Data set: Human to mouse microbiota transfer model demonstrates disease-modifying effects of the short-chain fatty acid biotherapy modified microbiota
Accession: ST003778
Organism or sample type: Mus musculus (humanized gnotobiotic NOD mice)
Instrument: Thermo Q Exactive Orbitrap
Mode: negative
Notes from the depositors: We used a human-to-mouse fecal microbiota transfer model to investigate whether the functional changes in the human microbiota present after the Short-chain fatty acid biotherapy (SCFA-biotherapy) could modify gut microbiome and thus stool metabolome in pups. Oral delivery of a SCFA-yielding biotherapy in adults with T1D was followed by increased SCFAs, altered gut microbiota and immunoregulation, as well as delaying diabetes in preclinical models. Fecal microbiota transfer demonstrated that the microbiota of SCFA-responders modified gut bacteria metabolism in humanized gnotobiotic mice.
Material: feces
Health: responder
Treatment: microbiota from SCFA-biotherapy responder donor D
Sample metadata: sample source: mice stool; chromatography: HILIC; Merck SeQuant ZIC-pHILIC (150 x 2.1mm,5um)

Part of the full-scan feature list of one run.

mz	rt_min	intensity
106.0409	0.67	1.1e6
106.0409	2.12	1.5e6
132.0566	2.77	3.7e5
713.4732	2.93	3.0e5
487.3053	2.94	8.4e5
106.0410	2.99	1.6e6
109.0406	2.99	3.2e5
509.2496	3.05	2.0e6
1019.5048	3.05	4.2e5
715.5126	3.05	3.9e5
865.5007	3.07	2.6e6
666.0591	3.07	1.7e6
923.5041	3.07	8.8e5
716.5203	3.07	3.2e5
653.4566	3.08	8.2e5
714.5081	3.10	9.5e5
510.2542	3.10	8.8e5
639.4953	3.11	2.2e6
435.2335	3.11	6.3e5
571.4356	3.11	4.5e5
334.2228	3.11	4.1e5
817.5044	3.11	3.4e5
815.4956	3.11	3.3e5
326.2252	3.13	1.6e6
739.5066	3.13	1.1e6
574.4541	3.13	6.0e5
558.4603	3.13	5.6e5
524.3110	3.13	5.0e5
569.4753	3.13	4.6e5
338.3146	3.13	3.5e5
653.5101	3.14	1.7e6
575.4670	3.14	1.4e6
335.2957	3.14	5.3e5
594.4812	3.16	1.4e6
485.3169	3.16	1.2e6
486.2564	3.16	8.6e5
592.4651	3.16	8.1e5
625.4774	3.16	7.9e5
567.4623	3.18	2.6e6
523.3058	3.18	1.9e6
573.4511	3.18	1.5e6
566.4792	3.18	9.7e5
312.2991	3.18	8.3e5
339.2000	3.18	8.3e5
287.2299	3.18	7.7e5
505.2991	3.19	1.3e6
94.9804	3.19	1.1e6
311.1684	3.19	1.1e6
593.4774	3.21	3.1e6
286.2223	3.21	2.9e6
480.3226	3.22	1.7e6
591.4623	3.22	1.7e6
479.2828	3.25	2.4e6
431.3156	3.25	1.9e6
293.1767	3.27	2.5e6
308.2676	3.27	2.4e6
511.3038	3.37	3.1e6
477.3039	3.61	3.1e6
265.1472	3.72	3.0e6
569.3115	3.73	2.9e6
92.0653	3.73	2.0e6
219.1752	3.75	2.7e6
551.3057	3.76	2.2e6
285.2068	3.78	2.0e6
281.2072	3.79	2.8e6
187.0972	3.79	2.0e6
445.3319	3.82	3.1e6
476.2773	3.84	2.7e6
270.2518	3.84	2.5e6
319.2211	3.84	2.2e6
395.1364	3.85	2.4e6
371.2421	3.85	2.1e6
553.3203	3.88	1.9e6
461.3624	3.90	2.0e6
472.3169	3.90	2.0e6
92.0658	3.90	1.8e6
375.2180	3.91	1.7e6
209.0944	3.91	1.7e6
355.2851	3.93	3.1e6
463.3418	3.93	2.3e6
459.3114	3.93	1.9e6
330.1343	3.95	2.2e6
441.3009	3.96	2.8e6
381.1562	3.96	2.2e6
413.1823	3.98	2.8e6
282.1546	3.98	2.4e6
349.6924	3.98	1.7e6
634.5124	3.99	2.5e6
465.2615	3.99	2.4e6
447.3471	4.01	2.6e6
581.3273	4.01	2.3e6
459.3463	4.01	2.3e6
255.1603	4.01	2.2e6
267.6342	4.01	1.9e6
563.2680	4.02	2.4e6
394.2306	4.04	2.1e6
563.5022	4.07	2.4e6
391.1804	4.07	2.1e6
431.3155	4.07	2.1e6
556.3249	4.08	3.0e6
